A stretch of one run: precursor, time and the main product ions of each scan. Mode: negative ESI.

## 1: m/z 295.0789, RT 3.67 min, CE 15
(118.112 140)
(127.053 155)
(131.037 182)
(135.042 76)
(146.060 999)
(147.031 125)
(147.043 155)
(153.053 79)
(155.050 76)
(166.041 137)
(167.052 450)
(173.044 182)
(173.059 197)
(174.053 149)
(174.067 118)
(185.020 73)
(194.928 82)
(200.046 91)
(201.057 82)
(202.059 697)
(214.061 73)
(216.060 79)
(216.100 164)
(226.017 849)
(227.020 245)
(235.847 70)
(251.126 88)
(279.084 140)

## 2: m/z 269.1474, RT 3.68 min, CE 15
(109.066 67)
(131.048 93)
(133.031 289)
(145.065 67)
(146.060 174)
(157.122 147)
(161.023 67)
(168.980 80)
(176.047 76)
(179.069 138)
(183.005 65)
(183.010 130)
(189.050 85)
(189.090 102)
(190.980 98)
(191.069 71)
(193.049 999)
(207.174 102)
(208.867 85)
(209.153 107)
(211.075 209)
(211.130 76)
(217.868 129)
(224.859 80)
(225.051 205)
(225.151 67)
(252.085 71)

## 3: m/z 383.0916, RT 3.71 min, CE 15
(116.928 599)
(121.028 581)
(122.037 654)
(122.889 799)
(123.009 999)
(137.062 654)
(161.057 908)
(163.074 981)
(167.107 418)
(171.991 563)
(185.965 636)
(189.086 490)
(216.038 454)
(226.874 745)
(234.987 509)
(256.073 509)
(257.146 672)
(258.145 545)
(295.097 454)
(297.115 599)
(299.125 563)
(305.091 872)
(323.083 799)
(323.109 745)
(337.197 654)
(339.173 818)
(350.002 454)
(356.160 763)

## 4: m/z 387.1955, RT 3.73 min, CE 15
(85.030 347)
(101.940 520)
(149.985 306)
(157.087 347)
(159.030 489)
(159.045 449)
(166.093 418)
(171.079 693)
(175.058 357)
(189.055 398)
(206.900 560)
(207.841 326)
(209.066 285)
(211.987 336)
(216.844 581)
(240.012 449)
(251.993 316)
(253.997 357)
(270.050 367)
(270.067 296)
(309.110 336)
(320.983 275)
(321.155 500)
(323.090 377)
(341.096 447)
(351.208 296)
(352.050 347)
(387.195 999)

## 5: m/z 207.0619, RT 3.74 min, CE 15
(75.004 294)
(126.063 999)
(136.944 744)
(139.075 367)
(146.917 548)
(162.014 509)
(165.092 294)
(173.075 274)
(179.069 529)
(191.908 685)

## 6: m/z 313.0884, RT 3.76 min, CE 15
(76.097 20)
(85.028 37)
(85.031 28)
(113.026 50)
(122.037 191)
(137.060 999)
(138.064 84)
(143.069 55)
(149.061 25)
(170.019 31)
(233.078 38)
(266.773 22)
(301.108 25)

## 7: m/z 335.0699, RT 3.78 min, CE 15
(69.089 247)
(113.023 542)
(121.031 493)
(124.006 617)
(136.047 319)
(137.022 456)
(137.060 432)
(145.060 296)
(149.065 530)
(156.076 407)
(162.020 579)
(176.037 259)
(179.072 296)
(179.974 284)
(182.022 247)
(193.084 333)
(201.049 284)
(207.149 579)
(211.078 271)
(216.065 567)
(225.870 679)
(226.878 579)
(242.053 247)
(243.872 395)
(258.073 999)
(263.089 333)
(307.148 407)
(335.068 912)

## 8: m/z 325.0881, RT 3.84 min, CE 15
(85.029 52)
(113.025 49)
(129.018 20)
(134.037 999)
(135.039 73)
(136.042 20)
(149.060 282)
(256.156 23)

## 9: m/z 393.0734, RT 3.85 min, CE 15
(85.029 229)
(95.015 75)
(99.010 136)
(110.057 67)
(121.031 54)
(123.010 42)
(129.072 48)
(134.037 999)
(135.043 163)
(149.060 407)
(149.093 41)
(150.090 62)
(161.062 56)
(173.059 150)
(175.023 44)
(185.057 160)
(186.064 60)
(233.047 54)
(233.913 41)
(257.149 44)
(313.154 48)
(314.135 799)
(315.139 202)
(315.698 44)
(316.142 66)
(325.081 54)
(350.732 44)
(357.141 89)

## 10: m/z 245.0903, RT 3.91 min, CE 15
(82.998 206)
(96.985 470)
(116.050 524)
(138.984 999)
(143.069 305)
(144.082 317)
(145.064 186)
(154.010 535)
(159.093 623)
(170.061 273)
(178.050 459)
(203.066 371)
(208.864 219)
(209.117 371)
(209.863 317)
(218.086 164)
(228.070 317)
(245.089 502)

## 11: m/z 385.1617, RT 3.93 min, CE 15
(93.035 43)
(96.961 164)
(103.048 29)
(107.045 45)
(137.020 43)
(139.114 35)
(141.070 45)
(169.064 385)
(170.070 47)
(170.933 52)
(171.043 69)
(182.884 29)
(185.058 30)
(185.062 29)
(186.059 35)
(199.073 29)
(207.854 30)
(207.859 38)
(209.042 49)
(241.120 34)
(248.952 26)
(249.107 51)
(259.179 35)
(263.051 28)
(273.015 93)
(275.015 29)
(321.094 27)
(385.162 999)

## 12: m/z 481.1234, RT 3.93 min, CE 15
(79.957 238)
(107.049 298)
(135.042 223)
(143.106 431)
(147.042 320)
(147.954 298)
(154.064 208)
(171.078 320)
(191.071 238)
(196.977 275)
(216.068 216)
(219.065 260)
(239.127 298)
(261.105 729)
(279.861 245)
(305.096 999)
(305.102 263)
(306.103 342)
(307.114 268)
(307.147 275)
(307.837 335)
(313.045 253)
(314.115 342)
(335.125 335)
(339.113 364)
(397.137 298)
(397.179 216)
(405.171 245)

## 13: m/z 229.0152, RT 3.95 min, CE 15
(133.055 37)
(134.037 999)
(135.041 88)
(149.060 480)
(218.058 31)
(229.014 45)

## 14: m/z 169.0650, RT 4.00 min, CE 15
(93.033 143)
(110.938 195)
(134.018 120)
(139.056 639)
(141.070 210)
(156.056 173)
(167.047 210)
(169.064 999)

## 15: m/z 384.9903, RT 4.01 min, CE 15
(85.011 365)
(96.960 999)
(130.066 77)
(139.039 95)
(161.061 137)
(187.040 116)
(191.072 91)
(202.098 88)
(211.079 112)
(218.059 123)
(225.865 123)
(226.046 98)
(233.067 91)
(233.077 148)
(233.084 113)
(266.939 95)
(275.978 179)
(288.141 95)
(297.112 235)
(304.093 98)
(305.172 116)
(336.396 102)
(338.911 218)
(345.073 95)
(355.150 460)
(356.147 119)
(356.160 370)
(357.149 193)

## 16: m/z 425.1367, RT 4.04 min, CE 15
(85.029 469)
(103.001 72)
(113.024 422)
(117.016 58)
(122.037 84)
(135.045 174)
(137.061 57)
(148.050 67)
(189.090 65)
(201.022 58)
(204.113 811)
(205.122 908)
(208.844 78)
(221.845 78)
(229.088 66)
(248.102 206)
(249.109 545)
(318.176 154)
(363.137 91)
(363.145 69)
(364.142 70)
(369.098 71)
(379.110 78)
(388.137 120)
(391.119 63)
(407.131 89)
(420.745 60)
(425.137 999)

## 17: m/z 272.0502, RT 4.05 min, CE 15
(121.028 67)
(122.036 31)
(135.045 112)
(136.053 38)
(137.060 197)
(139.038 34)
(149.024 114)
(151.028 22)
(160.075 24)
(164.047 129)
(178.063 563)
(179.065 75)
(193.085 999)
(194.089 43)
(204.067 23)

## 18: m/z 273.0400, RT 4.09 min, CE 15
(78.982 36)
(80.052 34)
(83.053 24)
(93.034 27)
(109.030 31)
(119.848 31)
(121.027 25)
(122.138 30)
(132.035 42)
(135.044 31)
(136.046 32)
(136.052 31)
(137.060 78)
(141.019 27)
(146.173 30)
(149.025 100)
(152.049 36)
(152.983 37)
(153.055 41)
(155.111 36)
(158.040 24)
(164.046 65)
(176.082 43)
(178.062 358)
(185.884 27)
(193.085 999)
(194.090 120)
(212.134 48)

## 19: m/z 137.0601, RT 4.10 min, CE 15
(122.033 999)

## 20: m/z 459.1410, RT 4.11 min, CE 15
(85.030 85)
(112.985 66)
(113.023 220)
(114.948 68)
(116.970 73)
(175.024 94)
(202.061 143)
(212.041 66)
(219.011 134)
(220.988 68)
(237.112 157)
(239.127 999)
(240.125 75)
(241.081 155)
(257.049 117)
(259.064 120)
(263.131 207)
(269.044 85)
(283.117 215)
(285.075 183)
(287.183 75)
(303.846 92)
(350.206 164)
(369.899 70)
(383.130 70)
(400.052 77)
(413.072 66)
(413.080 151)

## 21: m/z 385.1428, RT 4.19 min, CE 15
(74.032 207)
(85.029 290)
(96.959 387)
(107.050 476)
(116.930 323)
(146.956 339)
(151.074 307)
(154.955 234)
(160.047 218)
(180.080 202)
(193.855 210)
(197.119 315)
(207.857 202)
(211.071 218)
(211.139 242)
(225.866 378)
(225.871 506)
(226.861 210)
(227.881 468)
(243.873 307)
(246.082 419)
(257.060 234)
(261.064 210)
(277.088 298)
(343.146 218)
(349.785 266)
(355.150 999)
(356.161 591)

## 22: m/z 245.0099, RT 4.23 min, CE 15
(70.053 43)
(79.946 25)
(91.927 23)
(92.026 294)
(93.034 198)
(112.858 22)
(136.015 104)
(137.024 388)
(138.028 57)
(150.031 39)
(153.972 33)
(165.055 999)
(166.056 192)
(176.048 35)
(177.796 43)
(177.810 23)
(183.031 26)
(216.135 24)
(220.231 37)

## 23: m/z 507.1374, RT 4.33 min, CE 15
(75.007 46)
(156.992 47)
(195.111 39)
(215.074 54)
(233.076 51)
(233.083 37)
(234.087 283)
(235.090 83)
(236.096 33)
(249.104 78)
(249.110 43)
(257.077 171)
(258.078 37)
(285.071 46)
(286.079 34)
(300.049 37)
(300.057 42)
(301.065 999)
(301.723 37)
(302.068 276)
(303.073 40)
(315.078 55)
(316.087 970)
(317.090 140)
(331.111 779)
(332.114 78)
(345.054 39)
(507.140 532)

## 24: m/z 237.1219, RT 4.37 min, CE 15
(118.008 21)
(124.829 23)
(128.070 33)
(147.087 21)
(155.963 20)
(195.062 21)
(195.113 999)
(196.115 87)
(213.226 26)
(230.153 33)
(232.074 21)

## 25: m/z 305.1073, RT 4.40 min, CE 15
(86.978 168)
(93.033 227)
(105.070 175)
(108.019 168)
(109.040 201)
(130.069 252)
(147.894 495)
(186.019 210)
(187.058 126)
(195.113 999)
(196.120 193)
(196.914 252)
(198.053 227)
(198.892 126)
(205.863 218)
(207.858 134)
(213.088 143)
(217.020 151)
(218.083 126)
(225.866 814)
(229.043 235)
(237.123 151)
(244.841 134)
(245.112 143)
(249.005 218)
(282.820 185)
(286.842 185)
(289.101 277)

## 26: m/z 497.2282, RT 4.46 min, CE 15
(113.024 56)
(117.021 76)
(129.059 42)
(175.023 67)
(204.100 35)
(205.082 88)
(215.068 37)
(227.960 104)
(249.984 87)
(261.149 33)
(274.152 40)
(279.076 35)
(319.062 69)
(319.178 62)
(320.188 99)
(321.163 30)
(321.203 999)
(322.199 44)
(322.208 212)
(322.217 32)
(324.210 52)
(325.052 35)
(395.665 57)
(411.058 35)
(450.184 52)
(454.069 33)
(455.301 45)
(497.230 233)

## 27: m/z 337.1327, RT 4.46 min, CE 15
(116.929 64)
(117.937 44)
(127.050 240)
(127.054 112)
(128.035 137)
(128.054 54)
(140.108 115)
(145.061 423)
(147.044 58)
(157.066 61)
(159.044 49)
(172.054 87)
(185.058 78)
(207.148 308)
(207.158 50)
(215.069 999)
(215.075 237)
(225.862 58)
(251.139 94)
(252.723 97)
(259.058 89)
(259.094 46)
(259.860 83)
(260.119 54)
(269.148 608)
(270.154 140)
(321.163 60)
(334.850 60)

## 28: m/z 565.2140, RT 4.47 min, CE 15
(130.066 176)
(178.134 102)
(180.102 111)
(196.037 205)
(200.986 94)
(220.044 103)
(220.178 148)
(224.983 107)
(258.001 123)
(263.064 135)
(273.182 176)
(287.968 160)
(319.185 234)
(320.190 999)
(321.185 180)
(321.197 176)
(324.659 103)
(347.846 131)
(365.381 115)
(371.094 414)
(393.907 123)
(420.874 107)
(483.242 144)
(496.213 164)
(496.221 140)
(497.221 95)
(497.230 143)
(521.179 144)

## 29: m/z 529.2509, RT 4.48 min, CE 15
(101.025 455)
(117.931 573)
(130.965 353)
(141.014 543)
(174.063 309)
(184.950 485)
(226.066 543)
(244.797 485)
(259.942 999)
(272.099 367)
(309.121 455)
(310.079 353)
(324.851 661)
(326.102 353)
(335.065 382)
(336.058 543)
(341.026 382)
(351.216 323)
(352.212 500)
(414.131 500)
(417.796 470)
(418.940 617)
(431.069 397)
(462.117 529)
(464.074 338)
(482.104 426)
(483.043 382)
(484.324 543)

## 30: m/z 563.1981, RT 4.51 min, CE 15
(85.030 41)
(113.024 45)
(175.022 32)
(193.033 24)
(269.146 28)
(270.150 22)
(319.187 999)
(320.191 228)
(321.195 30)
(387.173 59)
(495.215 159)
(496.217 31)
(563.199 105)

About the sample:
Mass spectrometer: Waters SYNAPT G2-S
